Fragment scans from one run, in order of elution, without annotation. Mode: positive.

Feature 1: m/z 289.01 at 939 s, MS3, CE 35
98.8768:11%, 110.8763:15%, 126.7827:37%, 136.8463:9%, 144.7624:10%, 147.1642:11%, 164.8412:11%, 169.1527:11%, 181.1128:15%, 187.0388:7%, 211.2363:23%, 217.2502:17%, 229.1441:13%, 242.9466:30%, 247.0643:22%, 253.1024:75%, 261.0925:49%, 271.0961:100%

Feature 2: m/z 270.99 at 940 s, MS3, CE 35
81.0340:9%, 95.0838:11%, 98.9352:5%, 126.8749:9%, 141.1244:8%, 145.0843:6%, 146.5211:6%, 168.8884:23%, 181.0792:14%, 183.1042:5%, 188.7835:18%, 207.1082:41%, 225.0675:41%, 229.2135:5%, 240.6685:21%, 242.9714:49%, 253.1571:100%

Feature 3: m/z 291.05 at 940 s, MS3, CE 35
155.0042:28%, 166.8794:10%, 194.8798:11%, 200.1341:16%, 206.4390:10%, 209.3775:100%, 261.9701:12%, 263.2188:26%, 272.7744:61%, 273.4241:17%

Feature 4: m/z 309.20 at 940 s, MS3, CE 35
137.4382:7%, 176.8783:30%, 181.1618:9%, 191.3064:14%, 198.9931:25%, 202.3445:9%, 212.9391:80%, 229.3667:9%, 240.9493:12%, 243.0667:17%, 249.0704:16%, 253.1461:24%, 263.0042:10%, 273.2349:16%, 278.9882:39%, 281.3553:10%, 291.0923:100%

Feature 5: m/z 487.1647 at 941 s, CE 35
162.8798:5%, 240.9705:4%, 271.0825:5%, 288.8197:22%, 307.0431:5%, 324.9238:100%, 451.0719:5%, 468.9570:7%

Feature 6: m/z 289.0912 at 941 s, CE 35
126.9234:39%, 145.0334:12%, 162.8182:7%, 181.0888:6%, 198.9847:6%, 207.0089:5%, 211.0002:10%, 223.0461:13%, 225.0362:6%, 229.1600:6%, 234.9030:8%, 241.0952:6%, 243.1030:11%, 253.0791:37%, 261.1584:7%, 271.0994:100%

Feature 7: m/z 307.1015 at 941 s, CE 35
126.8480:4%, 144.9558:12%, 162.9214:11%, 198.9758:6%, 224.9393:5%, 229.0560:11%, 240.9578:10%, 243.0660:7%, 252.9447:12%, 261.1260:12%, 271.0838:42%, 279.0830:8%, 288.9920:100%

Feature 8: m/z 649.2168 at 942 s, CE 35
290.1136:7%, 325.2254:100%, 326.2142:74%, 458.1508:13%, 470.2795:9%, 486.7156:11%, 488.1066:13%, 614.3795:33%, 631.8957:5%, 632.5238:11%

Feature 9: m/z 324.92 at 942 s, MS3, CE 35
97.0306:43%, 144.6437:82%, 241.0219:89%, 253.3488:22%, 288.4995:100%, 289.1088:28%, 306.4181:23%

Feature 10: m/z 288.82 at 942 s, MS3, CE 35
173.1685:100%

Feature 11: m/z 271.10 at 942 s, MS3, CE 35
123.0867:10%, 126.9866:36%, 132.7202:10%, 145.0270:18%, 150.8399:16%, 152.9621:17%, 167.0639:11%, 180.9978:12%, 205.0904:14%, 211.0523:13%, 215.0797:10%, 223.1639:24%, 224.9354:16%, 229.0318:17%, 235.1340:30%, 241.1861:36%, 243.1053:42%, 253.0833:100%

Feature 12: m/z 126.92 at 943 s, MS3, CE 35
71.1850:21%, 96.7768:10%, 98.8699:100%, 108.9617:77%

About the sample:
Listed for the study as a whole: food metagenome, blank sample
Mass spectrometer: LTQ-FT (Thermo Fisher Scientific)
This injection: food: Honey; organism: food metagenome
Study: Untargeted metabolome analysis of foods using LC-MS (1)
